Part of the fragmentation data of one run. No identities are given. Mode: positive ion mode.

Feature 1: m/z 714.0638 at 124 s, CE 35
mid-size peaks (10 to 50%): 340.0487 88.0641 338.0516 283.0511 181.0382 71.0375. big peaks (over 50%): 285.0482 179.0413 287.0452 177.0442.

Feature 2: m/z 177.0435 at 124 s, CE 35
big peaks (over 50%): 122.4542 95.4845 71.0284 170.3073 58.7346 83.1717 70.7107 60.7989 50.9474 77.7542.

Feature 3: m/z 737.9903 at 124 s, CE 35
mid-size peaks (10 to 50%): 309.9718 93.9639. big peaks (over 50%): 108.9934 307.9748 110.9906 360.9780 91.9669 362.9750 199.9707 305.9775.

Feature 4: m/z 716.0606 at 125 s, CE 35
mid-size peaks (10 to 50%): 177.0441 88.0641 181.0383 289.0423 338.0517 342.0453. big peaks (over 50%): 287.0452 179.0413 285.0482 340.0486.

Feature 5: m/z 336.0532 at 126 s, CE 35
mid-size peaks (10 to 50%): 270.2958 305.0905. big peaks (over 50%): 59.0494 103.0757 112.8965 85.1015 88.0639 71.0858 57.0701.

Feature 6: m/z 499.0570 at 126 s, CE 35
small peaks (up to 10%): 232.0444 105.0905 283.0512. mid-size peaks (10 to 50%): 90.0610 71.0373 285.0480 181.0381. big peaks (over 50%): 88.0641 179.0412 177.0443.

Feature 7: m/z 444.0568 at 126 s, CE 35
small peaks (up to 10%): 242.3046 102.0000. mid-size peaks (10 to 50%): 71.0374 179.0409 177.0441 90.0610 283.0515 392.0292. big peaks (over 50%): 88.0641.

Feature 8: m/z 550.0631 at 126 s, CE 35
small peaks (up to 10%): 140.9365. mid-size peaks (10 to 50%): 285.0477 88.0641 179.0411 336.0547 338.0518 71.0373 287.0448. big peaks (over 50%): 177.0442 283.0507.

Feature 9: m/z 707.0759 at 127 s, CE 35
small peaks (up to 10%): 230.0477 71.0375 389.0578 194.0710 105.0905 124.0410. mid-size peaks (10 to 50%): 336.0547 88.0641. big peaks (over 50%): 283.0511 177.0442.

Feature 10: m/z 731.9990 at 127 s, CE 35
mid-size peaks (10 to 50%): 197.9736 303.9805 199.9706 356.9841 360.9782 110.9906. big peaks (over 50%): 108.9935 305.9776 358.9810 91.9669.

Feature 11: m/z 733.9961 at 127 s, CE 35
mid-size peaks (10 to 50%): 360.9781 307.9748 199.9707 197.9736 303.9805 110.9907. big peaks (over 50%): 108.9935 305.9776 91.9669 358.9810.

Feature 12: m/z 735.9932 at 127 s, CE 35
mid-size peaks (10 to 50%): 199.9707 110.9906 358.9809 362.9754 197.9735. big peaks (over 50%): 108.9934 307.9746 305.9776 360.9783 91.9669.

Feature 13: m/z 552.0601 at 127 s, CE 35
mid-size peaks (10 to 50%): 340.0491 71.0375 336.0537. big peaks (over 50%): 285.0481 177.0442 179.0411 88.0641 283.0511 338.0509 287.0452.

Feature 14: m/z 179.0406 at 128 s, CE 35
big peaks (over 50%): 123.2913 147.3973 148.6764 66.7234 52.4565 57.4266 95.3880 55.4766 113.3253 64.4209.

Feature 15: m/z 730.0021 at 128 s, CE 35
mid-size peaks (10 to 50%): 305.9778 250.9775 199.9709 110.9905. big peaks (over 50%): 108.9935 303.9806 91.9669 197.9736 358.9810 356.9842.

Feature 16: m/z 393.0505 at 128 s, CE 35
small peaks (up to 10%): 57.0703 209.1293 293.1870 275.1768 292.2030 88.0638 90.0609 218.1296. mid-size peaks (10 to 50%): 302.1873. big peaks (over 50%): 376.2610.

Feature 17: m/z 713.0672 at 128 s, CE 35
small peaks (up to 10%): 283.0510 336.0546 342.0458. mid-size peaks (10 to 50%): 338.0516 340.0487 285.0482 181.0383 287.0452. big peaks (over 50%): 179.0414 177.0443.

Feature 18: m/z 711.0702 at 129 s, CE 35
mid-size peaks (10 to 50%): 179.0413 338.0516 88.0641 287.0452 336.0546 71.0375 340.0487. big peaks (over 50%): 285.0482 177.0443 283.0511.

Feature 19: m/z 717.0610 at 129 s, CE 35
mid-size peaks (10 to 50%): 289.0422 181.0383 340.0486 88.0641 342.0457 177.0442 90.0611. big peaks (over 50%): 287.0452 179.0413 285.0482.

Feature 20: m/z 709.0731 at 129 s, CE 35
small peaks (up to 10%): 194.0707. mid-size peaks (10 to 50%): 88.0641 336.0546 338.0516 179.0413 71.0375 230.0477. big peaks (over 50%): 283.0511 177.0443 285.0482.

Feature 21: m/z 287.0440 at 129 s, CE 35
big peaks (over 50%): 56.0135 136.0791 157.9239 246.8228 108.8577.

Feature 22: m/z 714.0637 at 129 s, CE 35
mid-size peaks (10 to 50%): 340.0486 338.0516 283.0510 88.0641 181.0382 71.0375. big peaks (over 50%): 285.0482 179.0413 177.0442 287.0452.

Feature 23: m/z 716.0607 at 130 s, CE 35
mid-size peaks (10 to 50%): 177.0442 340.0485 289.0422 181.0383 338.0515 342.0455. big peaks (over 50%): 287.0451 285.0480 179.0412 88.0641.

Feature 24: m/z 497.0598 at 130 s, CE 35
small peaks (up to 10%): 149.9818 105.0905 149.9739 150.0070. mid-size peaks (10 to 50%): 179.0415 71.0373 285.0479 283.0504. big peaks (over 50%): 88.0641 177.0442.

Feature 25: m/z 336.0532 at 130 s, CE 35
mid-size peaks (10 to 50%): 200.8366 131.9411 171.0191 312.8249. big peaks (over 50%): 88.0640 103.0758 112.8962 59.0495 71.0858 114.8932.

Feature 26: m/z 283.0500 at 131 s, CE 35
big peaks (over 50%): 173.5527 176.5942 74.0604 142.2206 173.5304 81.3520 93.2861 86.2023 159.2780 119.5647.

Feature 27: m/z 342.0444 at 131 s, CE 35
big peaks (over 50%): 88.0638 247.2422 311.9898 81.9712 144.1574 215.7582 96.1291 76.8890.

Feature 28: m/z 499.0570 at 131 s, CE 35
small peaks (up to 10%): 230.0477. mid-size peaks (10 to 50%): 90.0612 71.0376 285.0486 105.0906 287.0453 73.0345. big peaks (over 50%): 88.0641 179.0413 177.0441.

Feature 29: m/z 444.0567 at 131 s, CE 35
small peaks (up to 10%): 90.0609 247.7778 61.9783 177.9160 301.7919. mid-size peaks (10 to 50%): 177.0440 71.0375 179.0409. big peaks (over 50%): 88.0641.

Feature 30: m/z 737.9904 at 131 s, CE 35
mid-size peaks (10 to 50%): 362.9750 309.9718 201.9679. big peaks (over 50%): 108.9934 307.9746 110.9906 360.9783 305.9774 91.9669 199.9705.

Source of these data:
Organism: Vibrio cholerae
Instrument: Thermo Fusion Orbitrap
Strain: N16961 background
Method: hilic pos
Material: bacterial cells
Sample: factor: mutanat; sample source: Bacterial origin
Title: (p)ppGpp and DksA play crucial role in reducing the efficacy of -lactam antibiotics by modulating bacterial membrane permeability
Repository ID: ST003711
